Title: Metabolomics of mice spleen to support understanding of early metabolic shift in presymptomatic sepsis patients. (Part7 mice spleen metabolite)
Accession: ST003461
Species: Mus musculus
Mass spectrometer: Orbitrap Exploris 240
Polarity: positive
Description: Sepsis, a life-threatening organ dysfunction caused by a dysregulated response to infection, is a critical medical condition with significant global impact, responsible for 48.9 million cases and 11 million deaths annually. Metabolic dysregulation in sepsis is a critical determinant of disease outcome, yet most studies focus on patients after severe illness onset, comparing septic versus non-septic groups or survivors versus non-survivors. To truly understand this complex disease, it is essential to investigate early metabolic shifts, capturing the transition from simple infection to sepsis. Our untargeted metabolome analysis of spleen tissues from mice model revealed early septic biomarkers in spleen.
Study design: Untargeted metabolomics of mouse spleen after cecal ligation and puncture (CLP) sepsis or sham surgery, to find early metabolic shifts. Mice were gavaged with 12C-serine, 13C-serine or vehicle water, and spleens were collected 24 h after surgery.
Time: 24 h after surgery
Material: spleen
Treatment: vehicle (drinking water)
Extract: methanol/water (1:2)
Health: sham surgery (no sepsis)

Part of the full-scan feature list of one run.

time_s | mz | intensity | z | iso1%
302 | 247.111 | 1.8e6 | - | -
302 | 326.183 | 6.0e5 | - | -
302 | 340.198 | 4.9e5 | - | -
302 | 387.272 | 1.6e6 | - | -
302 | 514.226 | 1.4e6 | 1 | 25
302 | 436.272 | 8.7e5 | - | -
302 | 437.251 | 3.9e5 | - | -
302 | 347.229 | 3.6e5 | - | -
302 | 383.204 | 2.7e5 | - | -
302 | 355.659 | 2.4e5 | - | -
302 | 308.150 | 2.1e5 | - | -
303 | 659.378 | 8.9e5 | 2 | 69
303 | 359.240 | 8.5e5 | - | -
303 | 370.209 | 8.4e5 | - | -
303 | 187.108 | 6.0e5 | - | -
303 | 745.704 | 3.0e5 | - | -
303 | 459.293 | 2.9e5 | - | -
303 | 596.565 | 2.7e5 | - | -
303 | 596.364 | 2.2e5 | - | -
303 | 440.255 | 2.2e5 | - | -
304 | 262.165 | 1.9e6 | 1 | 13
304 | 307.044 | 1.2e6 | 1 | 11
304 | 575.125 | 7.2e5 | - | -
304 | 310.176 | 6.6e5 | 1 | 17
304 | 138.043 | 5.3e5 | - | -
304 | 540.848 | 4.0e5 | 2 | 61
304 | 369.013 | 3.9e5 | - | -
304 | 460.288 | 3.7e5 | - | -
304 | 596.765 | 3.3e5 | - | -
304 | 201.087 | 2.6e5 | - | -
304 | 416.287 | 2.5e5 | - | -
304 | 599.091 | 2.5e5 | - | -
304 | 745.454 | 2.3e5 | 2 | 83
304 | 388.256 | 2.3e5 | - | -
304 | 349.191 | 2.0e5 | - | -
304 | 217.118 | 9.7e5 | - | -
304 | 258.145 | 9.4e5 | 1 | 10
304 | 412.249 | 9.1e5 | 2 | 51
304 | 587.351 | 8.5e5 | 2 | 57
304 | 417.246 | 6.1e5 | 1 | 20
304 | 638.410 | 5.8e5 | - | -
304 | 391.903 | 4.1e5 | 3 | 57
304 | 404.214 | 3.9e5 | - | -
304 | 359.192 | 2.5e5 | - | -
304 | 362.086 | 2.2e5 | - | -
305 | 201.123 | 1.7e6 | - | -
305 | 345.225 | 1.2e6 | - | -
305 | 274.176 | 1.1e6 | 1 | 11
305 | 427.266 | 9.4e5 | 2 | 53
305 | 307.122 | 4.0e5 | - | -
305 | 492.334 | 3.9e5 | 2 | 66
305 | 272.694 | 3.8e5 | - | -
305 | 544.382 | 3.1e5 | - | -
305 | 501.267 | 2.7e5 | - | -
306 | 402.271 | 9.8e5 | 1 | 22
306 | 223.118 | 9.6e5 | 1 | 11
306 | 630.998 | 7.9e5 | 3 | 102
306 | 391.719 | 4.1e5 | - | -
306 | 375.704 | 4.0e5 | - | -
306 | 437.772 | 2.9e5 | - | -
306 | 199.144 | 2.7e5 | - | -
306 | 421.722 | 2.5e5 | - | -
306 | 269.113 | 1.1e6 | - | -
306 | 359.265 | 1.0e6 | - | -
306 | 303.166 | 4.3e5 | - | -
306 | 374.240 | 3.4e5 | - | -
306 | 446.236 | 2.7e5 | - | -
307 | 322.055 | 6.1e5 | - | -
307 | 326.182 | 5.5e5 | - | -
307 | 488.235 | 5.5e5 | - | -
307 | 276.138 | 5.3e5 | - | -
307 | 435.740 | 5.3e5 | - | -
307 | 418.230 | 3.9e5 | - | -
307 | 599.972 | 2.2e5 | 3 | 80
308 | 332.182 | 1.4e6 | 1 | 13
308 | 361.245 | 1.1e6 | - | -
308 | 331.234 | 7.7e5 | 1 | 15
308 | 596.267 | 7.2e5 | - | -
308 | 331.198 | 2.6e5 | - | -
308 | 484.954 | 7.7e5 | 3 | 63
308 | 207.080 | 7.5e5 | - | -
308 | 271.075 | 6.4e5 | 1 | 11
308 | 225.121 | 6.3e5 | - | -
308 | 546.806 | 4.5e5 | 2 | 55
308 | 221.642 | 3.5e5 | - | -
308 | 401.215 | 3.1e5 | - | -
308 | 508.288 | 3.1e5 | - | -
308 | 442.278 | 2.8e5 | - | -
308 | 364.873 | 2.2e5 | 3 | 70
308 | 617.974 | 2.2e5 | - | -
309 | 387.272 | 1.7e6 | 1 | 19
309 | 89.060 | 1.2e6 | - | -
309 | 488.972 | 6.3e5 | 3 | 75
309 | 268.127 | 5.6e5 | - | -
309 | 239.103 | 4.7e5 | - | -
309 | 344.674 | 4.3e5 | 2 | 35
309 | 147.076 | 4.1e5 | - | -
309 | 507.979 | 3.8e5 | 3 | 95
309 | 173.078 | 3.5e5 | - | -
309 | 528.799 | 2.7e5 | - | -
309 | 342.166 | 2.7e5 | - | -
309 | 352.869 | 2.6e5 | - | -
309 | 732.954 | 2.4e5 | 2 | 74
309 | 133.086 | 2.3e5 | - | -
309 | 168.123 | 2.2e5 | - | -
310 | 241.118 | 1.1e6 | - | -
310 | 258.145 | 8.2e5 | - | -
310 | 296.124 | 7.4e5 | - | -
310 | 240.134 | 7.1e5 | - | -
310 | 378.081 | 5.9e5 | - | -
310 | 245.113 | 3.8e5 | - | -
310 | 616.774 | 2.7e5 | 1 | 51
310 | 261.144 | 2.7e5 | - | -
310 | 368.229 | 2.4e5 | - | -
310 | 258.174 | 2.3e5 | - | -
310 | 616.975 | 2.3e5 | - | -
310 | 148.060 | 2.2e5 | - | -
310 | 616.574 | 2.1e5 | - | -
310 | 259.129 | 6.8e5 | - | -
310 | 444.593 | 5.2e5 | 3 | 80
310 | 533.293 | 3.2e5 | - | -
310 | 381.213 | 2.7e5 | - | -
310 | 451.925 | 2.2e5 | 3 | 75
310 | 455.225 | 2.1e5 | - | -
311 | 298.137 | 1.9e6 | 1 | 12
311 | 467.225 | 1.2e6 | 1 | 23
311 | 90.055 | 1.1e6 | - | -
311 | 187.108 | 9.6e5 | - | -
311 | 666.386 | 8.8e5 | 2 | 76
311 | 114.055 | 5.5e5 | - | -
311 | 138.043 | 4.9e5 | - | -
311 | 203.103 | 4.0e5 | - | -
311 | 314.111 | 3.0e5 | - | -
311 | 619.354 | 2.9e5 | 2 | 71
312 | 550.223 | 1.3e6 | - | -
312 | 253.118 | 1.2e6 | - | -
312 | 291.049 | 1.1e6 | 1 | 11
312 | 567.101 | 5.9e5 | 1 | 23
312 | 369.140 | 4.8e5 | - | -
312 | 159.028 | 4.6e5 | - | -
312 | 243.183 | 4.4e5 | - | -
312 | 551.304 | 4.1e5 | - | -
312 | 604.850 | 2.6e5 | - | -
312 | 573.648 | 1.4e6 | 3 | 84
312 | 334.690 | 1.2e6 | 2 | 38
312 | 452.617 | 4.2e5 | 3 | 55
312 | 99.044 | 3.7e5 | - | -
312 | 359.204 | 3.2e5 | - | -
312 | 430.488 | 3.1e5 | - | -
312 | 430.738 | 2.7e5 | - | -
312 | 236.128 | 2.4e5 | - | -
312 | 537.278 | 2.2e5 | - | -
313 | 302.195 | 2.3e5 | - | -
314 | 310.140 | 1.5e6 | - | -
314 | 208.133 | 1.0e6 | 1 | 14
314 | 362.086 | 7.9e5 | - | -
314 | 453.754 | 4.3e5 | - | -
314 | 177.087 | 3.7e5 | - | -
314 | 244.191 | 3.5e5 | - | -
314 | 555.252 | 3.0e5 | - | -
314 | 211.105 | 1.5e6 | 1 | 10
314 | 331.234 | 1.4e6 | - | -
314 | 441.209 | 7.8e5 | - | -
314 | 290.135 | 4.2e5 | - | -
314 | 389.251 | 3.4e5 | - | -
314 | 272.124 | 3.4e5 | - | -
314 | 289.048 | 2.5e5 | - | -
315 | 377.240 | 1.6e6 | - | -
315 | 456.220 | 8.3e5 | - | -
315 | 365.218 | 6.8e5 | - | -
315 | 375.260 | 5.2e5 | - | -
315 | 372.671 | 5.2e5 | 2 | 33
315 | 429.188 | 4.7e5 | 1 | 24
315 | 385.238 | 4.1e5 | 2 | 38
315 | 354.214 | 2.6e5 | - | -
315 | 357.250 | 2.6e5 | - | -
316 | 335.151 | 1.8e6 | 2 | 25
316 | 177.102 | 1.7e6 | 1 | 12
316 | 557.183 | 1.2e6 | - | -
316 | 302.182 | 1.2e6 | - | -
316 | 324.192 | 1.2e6 | - | -
316 | 153.054 | 6.4e5 | - | -
316 | 153.041 | 5.8e5 | - | -
316 | 306.060 | 5.8e5 | - | -
316 | 629.326 | 5.5e5 | - | -
316 | 669.295 | 5.1e5 | - | -
316 | 451.230 | 4.2e5 | - | -
316 | 135.030 | 3.9e5 | - | -
316 | 345.213 | 3.7e5 | - | -
316 | 317.182 | 3.2e5 | - | -
316 | 239.648 | 2.7e5 | - | -
316 | 549.617 | 2.7e5 | - | -
316 | 368.029 | 2.7e5 | - | -
316 | 359.192 | 2.3e5 | - | -
316 | 591.288 | 2.2e5 | - | -
316 | 260.161 | 1.4e6 | - | -
316 | 120.066 | 1.0e6 | - | -
316 | 283.129 | 9.7e5 | - | -
316 | 486.230 | 8.9e5 | - | -
316 | 241.116 | 7.2e5 | - | -
316 | 447.269 | 4.7e5 | 2 | 36
316 | 485.576 | 4.2e5 | 3 | 57
316 | 201.123 | 4.1e5 | - | -
316 | 727.861 | 3.7e5 | 2 | 79
316 | 171.113 | 3.5e5 | - | -
316 | 215.660 | 3.1e5 | 2 | 26
316 | 442.748 | 2.6e5 | - | -
316 | 430.314 | 2.1e5 | - | -
317 | 364.743 | 8.9e5 | 2 | 42
317 | 288.155 | 5.9e5 | - | -
317 | 482.708 | 2.7e5 | - | -
317 | 165.031 | 2.5e5 | - | -
317 | 348.177 | 2.2e5 | - | -
318 | 260.197 | 1.2e6 | - | -
318 | 359.240 | 6.5e5 | - | -
318 | 245.099 | 4.1e5 | - | -
318 | 279.690 | 3.4e5 | - | -
318 | 237.090 | 3.3e5 | - | -
318 | 578.628 | 3.1e5 | - | -
318 | 381.214 | 2.6e5 | - | -
318 | 373.701 | 1.2e6 | 2 | 41
318 | 333.192 | 8.1e5 | - | -
318 | 346.197 | 6.6e5 | - | -
318 | 229.663 | 6.1e5 | 2 | 18
318 | 235.111 | 6.1e5 | - | -
318 | 387.272 | 4.3e5 | - | -
319 | 551.322 | 9.9e5 | 2 | 56
319 | 661.316 | 5.8e5 | 1 | 32
319 | 361.245 | 3.6e5 | - | -
319 | 483.286 | 3.5e5 | - | -
319 | 331.234 | 3.2e5 | - | -
319 | 414.271 | 3.0e5 | - | -
319 | 199.144 | 2.4e5 | - | -
319 | 488.283 | 2.3e5 | - | -
320 | 433.302 | 1.9e6 | - | -
320 | 239.137 | 1.5e6 | - | -
320 | 118.086 | 1.1e6 | 1 | 6
320 | 192.138 | 8.2e5 | 1 | 16
320 | 375.239 | 6.6e5 | - | -
320 | 723.829 | 6.1e5 | - | -
320 | 560.286 | 4.3e5 | - | -
320 | 302.196 | 3.8e5 | - | -
320 | 749.634 | 3.5e5 | - | -
320 | 723.629 | 3.3e5 | 1 | 42
320 | 749.834 | 3.2e5 | - | -
320 | 367.884 | 3.1e5 | - | -
320 | 218.152 | 2.7e5 | - | -
320 | 724.431 | 2.6e5 | - | -
320 | 749.434 | 2.4e5 | - | -
320 | 330.166 | 1.7e6 | 1 | 16
320 | 153.041 | 1.4e6 | - | -
320 | 285.083 | 8.8e5 | - | -
320 | 539.326 | 7.3e5 | 3 | 85
320 | 724.030 | 6.7e5 | - | -
320 | 724.231 | 6.5e5 | - | -
320 | 307.065 | 6.4e5 | - | -
320 | 388.256 | 6.3e5 | - | -
320 | 430.277 | 5.9e5 | - | -
320 | 518.265 | 5.9e5 | - | -
320 | 193.131 | 5.6e5 | - | -
320 | 274.140 | 3.4e5 | - | -
320 | 543.998 | 3.1e5 | - | -
320 | 603.525 | 2.1e5 | - | -
321 | 215.139 | 2.1e6 | 1 | 10
321 | 517.977 | 1.9e6 | 3 | 88
321 | 363.753 | 1.5e6 | 2 | 55
321 | 359.229 | 1.4e6 | - | -
321 | 375.188 | 1.2e6 | - | -
321 | 292.169 | 8.2e5 | - | -
321 | 297.108 | 7.4e5 | - | -
321 | 311.124 | 6.0e5 | - | -
321 | 373.256 | 5.5e5 | - | -
321 | 391.182 | 5.4e5 | - | -
321 | 389.251 | 5.3e5 | - | -
321 | 470.309 | 5.0e5 | - | -
321 | 501.267 | 4.9e5 | - | -
321 | 347.192 | 4.6e5 | - | -
321 | 776.963 | 4.4e5 | - | -
321 | 293.113 | 4.2e5 | - | -
321 | 397.219 | 4.1e5 | - | -
321 | 385.256 | 3.3e5 | - | -
321 | 417.198 | 3.2e5 | - | -
321 | 446.016 | 3.0e5 | - | -
321 | 389.203 | 2.6e5 | - | -
321 | 713.821 | 2.5e5 | - | -
321 | 713.619 | 2.1e5 | - | -
322 | 279.134 | 1.2e6 | - | -
322 | 316.127 | 1.2e6 | - | -
322 | 534.278 | 1.1e6 | - | -
322 | 782.415 | 8.3e5 | - | -
322 | 235.658 | 7.3e5 | - | -
322 | 572.324 | 6.9e5 | 3 | 93
322 | 294.689 | 6.3e5 | - | -
322 | 594.685 | 5.2e5 | 3 | 74
322 | 130.086 | 4.9e5 | - | -
322 | 350.219 | 3.8e5 | - | -
322 | 429.495 | 3.6e5 | - | -
322 | 429.745 | 3.3e5 | - | -
322 | 402.703 | 2.7e5 | - | -
322 | 391.236 | 2.3e5 | - | -
322 | 520.772 | 1.8e6 | 2 | 50
322 | 267.643 | 1.6e6 | 2 | 26
322 | 499.239 | 9.9e5 | - | -
322 | 290.171 | 6.2e5 | - | -
322 | 276.180 | 5.0e5 | - | -
322 | 291.119 | 4.4e5 | - | -
322 | 531.176 | 4.4e5 | - | -
322 | 266.092 | 4.1e5 | - | -
322 | 275.125 | 3.6e5 | - | -
322 | 363.690 | 3.6e5 | - | -
322 | 564.289 | 3.3e5 | - | -
322 | 411.187 | 2.4e5 | - | -
322 | 90.055 | 2.4e5 | - | -
322 | 389.238 | 2.3e5 | - | -
322 | 203.139 | 2.1e5 | - | -
323 | 359.537 | 2.1e6 | 3 | 59
323 | 331.234 | 1.8e6 | 1 | 17
323 | 442.277 | 5.3e5 | - | -
323 | 565.761 | 4.1e5 | 2 | 56
323 | 250.144 | 2.9e5 | - | -
323 | 491.609 | 2.3e5 | 3 | 83
324 | 366.214 | 6.0e5 | - | -
324 | 524.767 | 3.8e5 | - | -
324 | 734.030 | 3.2e5 | - | -
324 | 459.255 | 3.1e5 | - | -
324 | 271.182 | 2.7e5 | - | -
324 | 151.061 | 2.5e5 | - | -
324 | 733.829 | 2.3e5 | - | -
324 | 424.211 | 2.3e5 | - | -
324 | 411.224 | 2.0e6 | 2 | 45
324 | 359.265 | 1.1e6 | - | -
324 | 490.786 | 9.0e5 | 2 | 45
324 | 455.261 | 6.5e5 | 2 | 46
324 | 584.297 | 6.4e5 | 2 | 66
324 | 517.262 | 5.9e5 | - | -
324 | 683.876 | 5.7e5 | 2 | 71
324 | 375.235 | 5.3e5 | - | -
324 | 456.252 | 3.2e5 | 3 | 101
324 | 348.177 | 3.0e5 | - | -
325 | 485.359 | 1.2e6 | 1 | 31
325 | 336.711 | 3.7e5 | - | -
325 | 483.743 | 3.0e5 | - | -
326 | 282.142 | 1.2e6 | - | -
326 | 278.117 | 1.2e6 | - | -
326 | 144.065 | 4.6e5 | - | -
326 | 345.250 | 4.2e5 | - | -
326 | 343.198 | 4.0e5 | - | -
326 | 161.092 | 3.3e5 | - | -
326 | 407.229 | 2.2e5 | - | -
326 | 706.623 | 2.1e5 | - | -
326 | 225.087 | 6.7e5 | - | -
326 | 337.080 | 5.5e5 | - | -
326 | 656.386 | 4.5e5 | - | -
326 | 393.250 | 4.2e5 | - | -
326 | 820.232 | 3.6e5 | 2 | 70
326 | 81.033 | 3.2e5 | - | -
326 | 388.255 | 2.9e5 | - | -
326 | 235.111 | 2.7e5 | - | -
326 | 546.987 | 2.6e5 | - | -
326 | 583.284 | 2.6e5 | - | -
326 | 113.000 | 2.6e5 | - | -
326 | 706.423 | 2.4e5 | - | -
327 | 462.756 | 1.9e6 | 2 | 50
327 | 298.115 | 1.5e6 | - | -
327 | 391.201 | 1.3e6 | 1 | 20
327 | 116.071 | 8.0e5 | - | -
327 | 241.118 | 7.6e5 | - | -
327 | 253.106 | 4.8e5 | - | -
327 | 349.659 | 4.1e5 | - | -
327 | 656.587 | 3.9e5 | - | -
327 | 495.286 | 3.8e5 | - | -
327 | 656.789 | 3.2e5 | - | -
327 | 467.259 | 3.2e5 | - | -
327 | 819.980 | 2.6e5 | 2 | 141
327 | 347.192 | 2.6e5 | - | -
327 | 374.198 | 2.4e5 | - | -
327 | 606.694 | 2.3e5 | - | -
327 | 186.056 | 2.1e5 | - | -
327 | 296.116 | 2.1e5 | - | -
327 | 259.129 | 2.1e5 | - | -
327 | 488.733 | 2.0e5 | - | -
328 | 465.292 | 1.6e6 | 2 | 46
328 | 338.171 | 1.5e6 | 1 | 18
328 | 360.701 | 8.8e5 | - | -
328 | 274.091 | 5.3e5 | - | -
328 | 318.202 | 3.9e5 | - | -
328 | 728.033 | 3.0e5 | - | -
328 | 606.862 | 2.9e5 | - | -
328 | 247.129 | 1.8e6 | - | -
328 | 288.203 | 1.1e6 | - | -
328 | 493.643 | 6.2e5 | 3 | 87
328 | 620.011 | 3.5e5 | 3 | 94
328 | 512.651 | 3.2e5 | 3 | 102
329 | 361.199 | 1.5e6 | - | -
329 | 340.198 | 1.0e6 | - | -
329 | 386.186 | 2.1e5 | - | -
330 | 252.159 | 6.7e5 | 1 | 13
330 | 342.159 | 6.2e5 | - | -
330 | 612.304 | 4.6e5 | - | -
330 | 401.287 | 3.8e5 | - | -
